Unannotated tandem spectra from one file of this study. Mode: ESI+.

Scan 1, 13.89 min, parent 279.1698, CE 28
55.0541 (12) 56.0493 (18) 67.0541 (72) 79.0540 (17) 81.0697 (20) 82.0649 (24) 91.0540 (15) 93.0697 (21) 95.0853 (47) 98.0962 (17) 100.0754 (293) 109.1009 (70) 119.0852 (16) 126.0910 (43) 137.0958 (74) 149.0229 (136) 152.1066 (11) 197.1279 (23) 208.1691 (12) 235.1435 (31) 235.1799 (88) 236.1639 (157) 251.1748 (19) 261.1591 (51) 279.1695 (999)

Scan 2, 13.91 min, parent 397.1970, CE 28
54.9576 (72) 86.0960 (65) 100.0755 (97) 106.8986 (63) 130.0057 (73) 142.1756 (999) 153.0371 (65) 155.0698 (68) 161.8970 (72) 165.0541 (67) 183.0649 (108) 197.1280 (184) 207.9791 (69) 215.1384 (147) 215.1569 (70) 229.8302 (69) 277.1543 (281) 280.9857 (70) 281.1486 (101) 284.7944 (73) 295.1644 (336) 305.1493 (80) 311.1678 (74) 323.1595 (147) 327.8837 (69) 374.8074 (75) 379.9120 (66) 397.1960 (334)

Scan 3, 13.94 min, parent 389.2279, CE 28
95.0854 (24) 100.0755 (249) 109.1010 (42) 126.0912 (36) 137.0959 (87) 235.1801 (96) 236.1642 (166) 253.1543 (48) 253.1907 (53) 254.1747 (207) 261.1594 (49) 279.1698 (999) 297.1805 (340) 315.1910 (96) 371.2172 (869) 389.2279 (95)

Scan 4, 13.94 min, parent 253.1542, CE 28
56.0493 (71) 67.0540 (29) 73.0104 (36) 81.0697 (35) 91.0540 (37) 93.0696 (26) 95.0852 (35) 100.0390 (30) 102.0547 (60) 103.0580 (26) 107.0852 (26) 109.1009 (39) 119.0852 (615) 120.0885 (999) 134.0960 (35) 135.0994 (50) 141.0541 (24) 146.0917 (21) 147.0993 (30) 161.1150 (38) 165.0727 (25) 166.0761 (56) 173.1149 (55) 197.1166 (76) 207.1026 (189) 235.0976 (41) 235.1435 (44) 253.1539 (251)

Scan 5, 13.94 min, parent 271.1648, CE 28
56.0493 (49) 57.0697 (38) 67.0541 (84) 69.0697 (45) 79.0540 (39) 81.0697 (66) 93.0696 (48) 95.0853 (109) 100.0390 (45) 107.0852 (42) 109.1009 (87) 113.0706 (48) 119.0852 (41) 136.1117 (44) 137.0957 (43) 151.0862 (81) 154.1222 (43) 155.0811 (45) 181.1330 (44) 184.1327 (44) 197.1278 (62) 209.1279 (72) 215.1384 (50) 227.1384 (842) 235.1434 (196) 253.0852 (41) 253.1539 (999) 271.1643 (533)

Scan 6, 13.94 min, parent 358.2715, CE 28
74.0962 (28) 197.1278 (13) 207.1122 (15) 225.1227 (21) 280.1730 (11) 312.2676 (104) 358.2731 (999)

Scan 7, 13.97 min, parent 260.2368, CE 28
55.0541 (46) 67.0541 (67) 69.0697 (52) 81.0697 (46) 86.0598 (43) 94.0730 (46) 95.0853 (44) 99.0550 (127) 100.0584 (45) 100.0754 (116) 107.0853 (53) 108.0805 (125) 108.0886 (64) 109.1009 (73) 110.0962 (51) 110.1042 (99) 115.0387 (180) 128.0703 (926) 136.0835 (60) 146.0808 (42) 152.1066 (54) 153.1100 (182) 156.1743 (779) 197.1279 (63) 204.1378 (85) 207.1123 (120) 225.1228 (174) 260.2366 (999)

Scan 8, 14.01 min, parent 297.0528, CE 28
67.0541 (89) 79.0540 (53) 81.0697 (70) 93.0696 (64) 95.0853 (140) 105.0696 (112) 107.0852 (58) 109.1009 (119) 133.0644 (999) 137.0957 (98) 145.1008 (66) 163.1114 (63) 164.1065 (69) 181.0602 (53) 197.1279 (193) 209.1167 (637) 218.1169 (78) 233.1167 (59) 251.1272 (554) 251.1383 (325) 252.1223 (111) 261.1226 (126) 265.0191 (55) 279.1331 (520) 279.1695 (134) 279.2312 (56) 281.0504 (314) 297.0525 (202)

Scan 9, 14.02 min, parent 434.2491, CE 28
100.0754 (43) 235.1798 (31) 236.1639 (47) 254.1744 (42) 261.1590 (28) 263.1747 (33) 279.1695 (347) 289.1538 (34) 297.1800 (87) 307.1644 (179) 325.1749 (212) 381.2011 (82) 399.2117 (999)

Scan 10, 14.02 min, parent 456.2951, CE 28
100.0754 (96) 129.1019 (65) 137.0957 (63) 142.1755 (49) 164.1065 (59) 165.1098 (45) 197.1278 (75) 215.1384 (56) 235.1798 (32) 236.1638 (69) 278.0991 (74) 279.1025 (119) 279.1695 (387) 280.1537 (38) 297.0524 (37) 310.1753 (43) 310.2119 (31) 311.1956 (161) 320.1093 (62) 321.1129 (192) 327.1000 (95) 336.1909 (32) 354.2014 (122) 412.2432 (187) 438.2227 (84) 438.3204 (118) 456.2945 (999)

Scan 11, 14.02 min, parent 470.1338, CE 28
142.1742 (63) 197.1277 (36) 238.0393 (49) 239.0471 (48) 253.0627 (40) 254.0340 (73) 255.0419 (46) 269.0576 (72) 281.0576 (37) 281.0702 (49) 295.0368 (64) 296.1172 (82) 297.0524 (155) 309.0522 (603) 310.0603 (153) 314.0551 (41) 323.0680 (409) 324.1123 (51) 335.1043 (107) 352.1071 (486) 370.1179 (78) 379.0942 (206) 396.0968 (665) 397.1047 (307) 414.1075 (865) 451.9996 (55) 452.1229 (299) 470.1333 (999)

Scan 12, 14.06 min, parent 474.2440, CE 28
100.0754 (163) 109.1009 (20) 137.0958 (87) 212.1276 (35) 235.1799 (59) 236.1639 (104) 261.1592 (30) 279.1696 (573) 293.1853 (22) 310.1753 (21) 310.2117 (47) 311.1957 (291) 326.2066 (22) 336.1909 (42) 354.2015 (278) 372.2121 (23) 412.2434 (152) 438.2227 (50) 456.2331 (999) 474.2435 (280)

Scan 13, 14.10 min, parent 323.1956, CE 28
67.0541 (11) 81.0697 (19) 88.0213 (12) 91.0540 (12) 95.0853 (21) 109.0645 (14) 109.1009 (23) 134.0266 (11) 136.0879 (13) 197.1279 (11) 223.1434 (33) 237.1203 (17) 241.1539 (14) 249.1227 (29) 267.1333 (12) 279.1695 (12) 282.0834 (12) 305.1369 (19) 305.1486 (13) 305.1735 (12) 305.1852 (17) 323.1955 (999)

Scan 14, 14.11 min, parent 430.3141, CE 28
73.0282 (497) 74.0962 (19) 86.0962 (25) 87.0439 (26) 89.0595 (102) 103.0386 (19) 117.0544 (16) 129.1019 (16) 133.0856 (72) 137.0957 (116) 160.0601 (20) 161.0804 (19) 177.1117 (21) 197.1279 (56) 198.1312 (14) 205.1065 (52) 208.1690 (42) 215.1384 (45) 216.1416 (18) 249.1327 (16) 254.1744 (114) 342.0168 (25) 367.2318 (13) 371.1442 (26) 385.2424 (45) 412.2435 (15) 413.2373 (102) 430.3154 (999)

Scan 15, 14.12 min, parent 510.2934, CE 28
84.0806 (29) 129.1020 (39) 197.1280 (92) 215.1385 (28) 227.1385 (114) 237.1228 (29) 255.1334 (65) 296.1599 (52) 297.0525 (51) 393.2166 (36) 421.2114 (21) 439.2220 (80) 450.2703 (999) 468.2808 (232) 468.8676 (25) 510.2915 (337)

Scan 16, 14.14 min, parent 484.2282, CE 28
100.0755 (77) 109.1009 (26) 129.1019 (33) 137.0958 (34) 235.1435 (27) 235.1799 (45) 236.1639 (79) 254.1744 (35) 261.1591 (43) 263.1748 (57) 279.1696 (521) 289.1539 (57) 297.1802 (100) 307.1645 (271) 311.1958 (30) 325.1750 (534) 336.1909 (33) 347.1957 (28) 354.2015 (84) 364.1859 (46) 365.2064 (31) 381.2013 (62) 382.1965 (113) 427.2067 (100) 438.2226 (162) 456.2331 (111) 466.2177 (51) 484.2280 (999)

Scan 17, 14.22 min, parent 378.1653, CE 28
73.0282 (59) 89.0595 (85) 133.0855 (70) 150.0910 (54) 197.1279 (71) 211.1071 (98) 213.1227 (93) 218.0806 (141) 258.1117 (70) 272.1273 (76) 300.1220 (200) 300.1366 (163) 318.1327 (999) 335.1591 (161) 343.1277 (52) 361.1385 (235) 378.1634 (541)

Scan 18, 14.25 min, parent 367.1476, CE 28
197.1279 (17) 207.1122 (16) 227.1383 (14) 265.1152 (34) 321.1412 (103) 321.1686 (12) 367.1470 (999)

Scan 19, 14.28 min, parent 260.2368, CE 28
69.0697 (14) 70.0650 (27) 81.0696 (23) 95.0853 (35) 99.0550 (20) 105.0696 (29) 107.0852 (16) 108.0804 (37) 109.1009 (24) 110.0961 (16) 113.0706 (17) 119.0852 (25) 133.1008 (24) 136.1117 (20) 142.1752 (15) 168.1377 (18) 169.1330 (13) 179.1061 (15) 185.1167 (21) 196.1326 (27) 197.1278 (16) 204.1377 (40) 207.1122 (55) 214.1433 (14) 225.1121 (13) 225.1227 (57) 242.1381 (17) 260.2365 (999)

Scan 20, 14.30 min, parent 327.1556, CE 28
67.0541 (38) 74.0962 (120) 75.0996 (26) 81.0697 (52) 98.9839 (511) 99.0550 (244) 109.0645 (33) 109.1009 (55) 111.0550 (45) 126.1274 (47) 136.1117 (36) 143.0699 (39) 154.1222 (26) 169.1330 (157) 174.9917 (62) 179.1174 (155) 181.1331 (95) 197.1279 (292) 207.1122 (999) 225.1227 (364) 227.1383 (25) 235.1322 (40) 250.9993 (26) 253.1427 (76) 281.1374 (63) 309.1434 (105) 309.1798 (43) 327.1541 (605)

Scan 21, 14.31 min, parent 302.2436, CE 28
74.0962 (999) 81.0697 (32) 88.0755 (62) 91.0540 (31) 95.0853 (25) 97.0645 (30) 105.0696 (27) 106.0860 (73) 109.1009 (25) 118.0860 (69) 119.0852 (41) 147.1164 (64) 175.1113 (58) 179.1174 (23) 193.1218 (67) 197.1279 (71) 197.1895 (67) 210.1483 (66) 211.1326 (26) 211.1435 (49) 222.1312 (42) 229.1541 (84) 238.1431 (25) 240.1418 (106) 256.1539 (32) 266.1939 (30) 284.1680 (60) 284.2577 (64)

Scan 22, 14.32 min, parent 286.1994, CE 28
74.0962 (440) 81.0697 (341) 93.0696 (299) 95.0853 (347) 99.0550 (310) 109.1009 (371) 113.0706 (329) 119.0488 (348) 120.0522 (424) 121.1008 (267) 122.0267 (397) 143.0812 (267) 149.0445 (408) 149.1321 (339) 170.1535 (453) 196.1690 (367) 197.1279 (596) 211.1434 (339) 227.1382 (433) 228.1417 (891) 229.1540 (403) 229.1905 (473) 240.1223 (259) 243.1332 (312) 268.1729 (999) 269.9768 (278) 273.2568 (313) 286.2005 (289)

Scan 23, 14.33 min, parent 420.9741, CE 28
120.0805 (40) 129.0696 (28) 129.1019 (29) 164.1066 (81) 190.0859 (26) 197.1279 (201) 207.1123 (79) 215.1385 (361) 227.1384 (61) 237.1203 (25) 253.1540 (49) 279.1697 (46) 297.1801 (70) 329.1741 (42) 343.2009 (40) 357.1690 (48) 360.2276 (26) 361.2114 (461) 375.1796 (44) 378.2380 (40) 386.9319 (66) 388.9112 (125) 402.9632 (71) 403.1741 (34) 404.2173 (36) 404.9424 (749) 406.9216 (999) 420.9736 (146)

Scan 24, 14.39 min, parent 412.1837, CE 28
179.1174 (25) 180.1378 (42) 196.1439 (50) 197.1279 (210) 240.1700 (999) 412.1835 (56)

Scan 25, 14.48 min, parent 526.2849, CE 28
109.1009 (21) 153.1018 (32) 180.1014 (22) 197.1279 (85) 207.1122 (51) 215.1384 (33) 225.1227 (31) 227.1384 (39) 234.1230 (55) 235.1071 (22) 252.1335 (76) 270.1440 (504) 312.1545 (744) 449.2385 (28) 467.2489 (999) 468.8673 (67) 480.3307 (35) 486.8777 (42) 508.3255 (46)

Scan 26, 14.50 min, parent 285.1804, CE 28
56.0493 (37) 95.0853 (41) 109.1009 (35) 137.0958 (23) 153.1018 (24) 181.1331 (40) 184.1327 (47) 197.1279 (36) 209.1279 (50) 227.1384 (999) 267.1697 (85) 285.1801 (279)

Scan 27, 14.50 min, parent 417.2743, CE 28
100.0754 (115) 109.1009 (56) 137.0957 (79) 142.1752 (54) 197.1279 (71) 227.1384 (180) 235.1798 (72) 236.1639 (207) 254.1744 (176) 279.1696 (999) 297.1801 (577) 315.1906 (94) 369.2375 (128) 381.2376 (133) 399.2118 (613) 399.2480 (264)

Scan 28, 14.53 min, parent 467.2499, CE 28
86.0962 (32) 109.1010 (29) 111.0550 (46) 113.0706 (62) 129.1019 (296) 130.1053 (75) 153.1018 (33) 179.1174 (35) 181.1331 (28) 197.1279 (112) 207.1122 (81) 215.1385 (38) 225.1227 (34) 227.1384 (222) 235.1070 (32) 245.1358 (29) 333.1670 (36) 339.1774 (37) 351.1776 (53) 396.2355 (155) 449.2382 (41) 467.2492 (999)

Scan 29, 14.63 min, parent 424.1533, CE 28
84.0442 (24) 86.0057 (29) 93.0697 (29) 116.0162 (24) 119.0852 (30) 133.1008 (26) 134.0961 (208) 142.0318 (27) 145.0604 (50) 145.0882 (27) 146.0961 (48) 158.0960 (24) 172.1116 (22) 192.0837 (130) 192.1014 (210) 197.1279 (137) 200.1064 (43) 215.1385 (187) 246.1119 (200) 265.1216 (21) 295.1103 (999) 349.1208 (20) 365.2428 (32) 409.9182 (21) 424.1527 (321)

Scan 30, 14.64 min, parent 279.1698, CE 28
55.0541 (13) 56.0493 (17) 67.0541 (74) 79.0540 (17) 81.0697 (22) 82.0649 (23) 91.0540 (18) 93.0697 (21) 95.0853 (46) 98.0962 (21) 100.0754 (322) 109.1009 (70) 119.0853 (16) 126.0910 (44) 137.0958 (79) 142.1752 (21) 149.0229 (153) 181.1330 (10) 197.1279 (19) 208.1690 (11) 223.0959 (12) 235.1435 (25) 235.1799 (97) 236.1639 (165) 251.1748 (22) 261.1591 (50) 279.1695 (999)

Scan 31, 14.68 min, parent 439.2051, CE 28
109.1009 (17) 113.0706 (18) 142.1756 (13) 179.1174 (30) 181.1330 (11) 184.1327 (12) 195.1122 (23) 197.1279 (26) 209.1278 (12) 213.1228 (113) 225.1227 (174) 227.1383 (287) 337.1724 (57) 393.1990 (22) 439.2041 (999)

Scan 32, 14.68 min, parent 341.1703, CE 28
66.0395 (150) 67.0542 (159) 74.0963 (404) 75.0258 (136) 79.0541 (173) 95.0853 (154) 109.1009 (190) 133.0856 (184) 142.1739 (861) 142.1778 (260) 152.1065 (147) 197.1281 (254) 227.1385 (308) 253.1540 (392) 277.1541 (453) 295.1642 (999) 323.0252 (132) 323.1486 (196) 323.1595 (309) 323.1956 (562) 341.1715 (258)

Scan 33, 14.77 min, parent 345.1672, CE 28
57.0333 (34) 95.0853 (48) 103.0387 (82) 109.1008 (30) 111.0550 (24) 134.0960 (126) 136.1117 (165) 137.0957 (24) 142.1750 (37) 151.1225 (40) 179.1174 (355) 181.1330 (24) 197.1279 (999) 207.1121 (63) 225.1227 (741) 243.1332 (146) 253.1425 (20) 281.1757 (31) 299.1592 (140) 309.1697 (21) 327.1541 (718) 327.1794 (32) 345.1642 (23)

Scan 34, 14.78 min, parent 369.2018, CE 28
100.0754 (176) 112.0754 (439) 113.0787 (281) 149.0444 (507) 154.0858 (200) 197.1278 (410) 215.1382 (257) 223.1433 (277) 227.1384 (609) 241.1539 (999) 279.1696 (628) 281.0504 (174) 297.1282 (202) 297.1800 (253) 311.0681 (282) 351.1766 (176) 351.1906 (238) 369.2014 (534)

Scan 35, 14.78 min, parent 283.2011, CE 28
67.0540 (52) 69.0697 (30) 74.0962 (36) 79.0540 (37) 81.0697 (42) 91.0540 (31) 93.0696 (45) 95.0853 (65) 97.0645 (29) 107.0853 (28) 109.1009 (62) 119.0852 (29) 137.0957 (36) 153.1018 (29) 167.1062 (32) 179.1173 (30) 181.1330 (50) 197.1278 (90) 209.1278 (66) 213.1115 (30) 227.1383 (266) 237.1116 (29) 265.1031 (28) 265.1717 (47) 265.1799 (28) 265.1902 (152) 268.9776 (71) 283.2007 (999)

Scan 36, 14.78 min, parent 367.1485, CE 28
142.1749 (18) 153.0542 (43) 197.1278 (25) 215.1382 (12) 227.1383 (47) 265.1151 (33) 289.1538 (16) 307.1643 (15) 321.1412 (141) 321.1678 (13) 331.1643 (12) 349.1749 (51) 350.9307 (28) 352.9100 (27) 367.1469 (999)

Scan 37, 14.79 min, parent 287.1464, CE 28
67.0541 (31) 69.0697 (33) 74.0962 (129) 79.0540 (28) 81.0697 (38) 93.0696 (41) 95.0853 (38) 107.0852 (26) 109.1009 (27) 111.1165 (30) 121.1008 (51) 142.1752 (32) 144.9578 (30) 184.1691 (25) 188.9475 (26) 193.0542 (25) 197.1279 (32) 200.0125 (46) 215.1247 (121) 241.1537 (53) 245.8938 (51) 251.1999 (36) 263.9042 (39) 268.9776 (97) 269.1371 (49) 269.1488 (42) 270.9568 (127) 287.1457 (999)

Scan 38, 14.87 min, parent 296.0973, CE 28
57.0333 (68) 67.0541 (64) 72.0806 (177) 74.0962 (41) 81.0697 (61) 93.0696 (41) 95.0853 (65) 99.0550 (42) 109.1009 (48) 124.1117 (104) 131.0335 (295) 142.1758 (38) 179.1174 (88) 180.1127 (60) 180.1206 (46) 194.1169 (40) 194.1362 (43) 197.1278 (138) 198.1311 (84) 210.1312 (41) 233.0648 (133) 260.1750 (156) 268.1730 (157) 278.1576 (159) 278.1854 (999) 278.2184 (48) 278.2835 (95) 296.0981 (69)

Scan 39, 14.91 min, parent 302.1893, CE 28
60.0442 (232) 67.0540 (114) 74.0962 (999) 81.0697 (105) 88.0754 (137) 91.0539 (151) 95.0853 (101) 105.0696 (100) 106.0859 (134) 118.0859 (162) 133.1008 (210) 151.1113 (142) 170.1534 (144) 185.9968 (102) 196.0175 (174) 197.1278 (148) 197.1894 (138) 228.1417 (180) 229.1903 (178) 240.1417 (187) 242.0229 (121) 243.0307 (130) 260.0333 (287) 284.0338 (318) 284.1679 (120) 284.2043 (170) 284.2576 (140) 302.1891 (128)

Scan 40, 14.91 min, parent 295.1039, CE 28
59.0490 (117) 67.0541 (92) 74.0962 (116) 79.0540 (87) 81.0333 (90) 81.0697 (169) 93.0697 (103) 95.0853 (108) 99.0551 (223) 109.1009 (118) 111.0550 (83) 133.0644 (229) 133.0855 (83) 134.0961 (129) 153.1019 (201) 179.1175 (362) 181.1331 (298) 192.1014 (82) 193.1331 (392) 197.1280 (716) 207.1123 (191) 209.1280 (327) 225.1228 (323) 237.1228 (190) 267.1697 (913) 277.1540 (999) 277.2155 (174) 295.1048 (270)

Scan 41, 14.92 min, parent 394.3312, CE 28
71.0489 (95) 114.0910 (97) 116.1067 (94) 191.1789 (179) 197.1278 (181) 215.1384 (216) 263.2362 (138) 305.2466 (999) 394.3306 (558)

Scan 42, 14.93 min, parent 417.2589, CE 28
74.0962 (238) 100.0213 (153) 100.0754 (138) 137.0958 (81) 146.0266 (840) 147.0299 (304) 174.0215 (102) 197.1279 (355) 198.1312 (343) 202.0163 (160) 203.0198 (79) 215.1384 (437) 216.1417 (509) 235.1799 (79) 236.1638 (162) 243.0308 (259) 254.1743 (214) 279.1695 (999) 297.1801 (543) 315.1905 (80) 343.1509 (188) 369.2376 (177) 371.1458 (367) 381.2377 (169) 389.1563 (406) 399.2119 (353) 399.2480 (384)

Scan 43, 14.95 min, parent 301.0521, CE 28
67.0540 (71) 69.0697 (39) 74.0962 (97) 93.0696 (45) 95.0853 (105) 101.0343 (148) 109.1008 (126) 137.0957 (50) 142.1757 (95) 153.1017 (49) 154.1222 (70) 179.1173 (69) 181.1330 (99) 184.1326 (63) 197.1278 (217) 209.1278 (160) 211.0570 (199) 221.1278 (58) 227.1383 (461) 237.1226 (478) 239.1384 (86) 247.1798 (39) 255.1332 (794) 265.1902 (228) 283.0468 (44) 283.1643 (61) 283.2007 (662) 301.0520 (999)

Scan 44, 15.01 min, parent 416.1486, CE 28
73.0282 (41) 74.0962 (197) 100.0213 (140) 109.0281 (54) 109.1009 (21) 110.0314 (23) 142.1759 (25) 146.0266 (999) 174.0215 (123) 179.1174 (63) 197.1279 (551) 198.1312 (25) 202.0163 (238) 215.1384 (931) 225.1227 (38) 240.1951 (25) 253.1177 (31) 287.1052 (89) 342.1474 (215) 343.2417 (21) 370.1423 (378) 388.1528 (384) 416.1480 (101)

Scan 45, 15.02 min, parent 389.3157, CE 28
74.0962 (93) 95.0853 (51) 100.0754 (50) 105.0696 (53) 109.1009 (75) 111.0550 (171) 112.0584 (66) 191.1789 (66) 197.1278 (56) 233.0915 (164) 234.0948 (237) 254.1745 (56) 271.2414 (53) 279.1696 (256) 297.1801 (92) 347.1594 (57) 348.1629 (481) 371.2169 (290) 389.3154 (999)

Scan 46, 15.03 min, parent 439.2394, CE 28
152.0702 (11) 197.1279 (13) 227.1383 (11) 297.1073 (17) 337.1723 (140) 404.9423 (16) 406.9215 (18) 439.2406 (999)

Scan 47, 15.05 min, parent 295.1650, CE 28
59.0490 (837) 67.0541 (370) 79.0540 (342) 81.0696 (475) 91.0540 (330) 93.0696 (320) 95.0489 (305) 95.0853 (538) 103.0751 (309) 105.0696 (416) 107.0852 (359) 109.1009 (325) 119.0852 (340) 121.1009 (230) 131.0851 (267) 133.0645 (618) 133.1008 (250) 134.0960 (540) 147.1164 (241) 159.1164 (241) 192.0835 (246) 192.1013 (403) 197.1278 (244) 225.0422 (523) 236.1614 (303) 277.1541 (279) 277.2154 (999) 295.1646 (439)

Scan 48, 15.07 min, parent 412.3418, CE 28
98.0962 (29) 116.1066 (999) 197.1279 (22) 240.1700 (85) 394.3308 (25) 412.3413 (242)

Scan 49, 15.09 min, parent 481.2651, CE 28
84.0806 (66) 86.0962 (26) 98.0962 (39) 117.0696 (31) 129.1019 (46) 144.1016 (153) 262.1301 (39) 308.1355 (33) 347.1828 (23) 349.1985 (22) 364.1899 (129) 365.1935 (474) 409.2477 (127) 410.2511 (999) 417.2488 (22) 445.2437 (80) 462.9297 (313) 463.2544 (48) 463.9298 (49) 464.9091 (416) 465.9089 (58) 481.2651 (109)

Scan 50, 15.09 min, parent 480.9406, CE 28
84.0806 (39) 86.0963 (54) 91.0541 (30) 115.0540 (34) 117.0696 (130) 129.1020 (999) 130.1054 (81) 133.0645 (73) 142.1752 (23) 145.0645 (45) 237.1205 (108) 243.1163 (77) 261.1269 (154) 262.1302 (41) 271.1112 (50) 289.1217 (32) 307.1323 (212) 308.1355 (59) 334.1794 (33) 352.1901 (799) 353.1935 (295) 364.1898 (228) 365.1933 (85) 409.2477 (369) 410.2511 (173) 462.9298 (31) 464.9092 (40) 480.9403 (34)

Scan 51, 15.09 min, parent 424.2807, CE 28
84.0442 (26) 86.0057 (28) 100.0755 (46) 107.0853 (25) 119.0853 (36) 134.0961 (193) 145.0605 (47) 145.0883 (24) 146.0961 (50) 192.0837 (128) 192.1015 (234) 197.1280 (64) 200.1065 (39) 215.1386 (52) 227.1384 (36) 235.1798 (27) 236.1640 (31) 245.1280 (36) 246.1119 (169) 254.1746 (58) 278.0841 (28) 279.1697 (286) 295.1104 (999) 297.1802 (98) 347.2326 (31) 365.2429 (661) 408.9012 (31) 424.2820 (27)
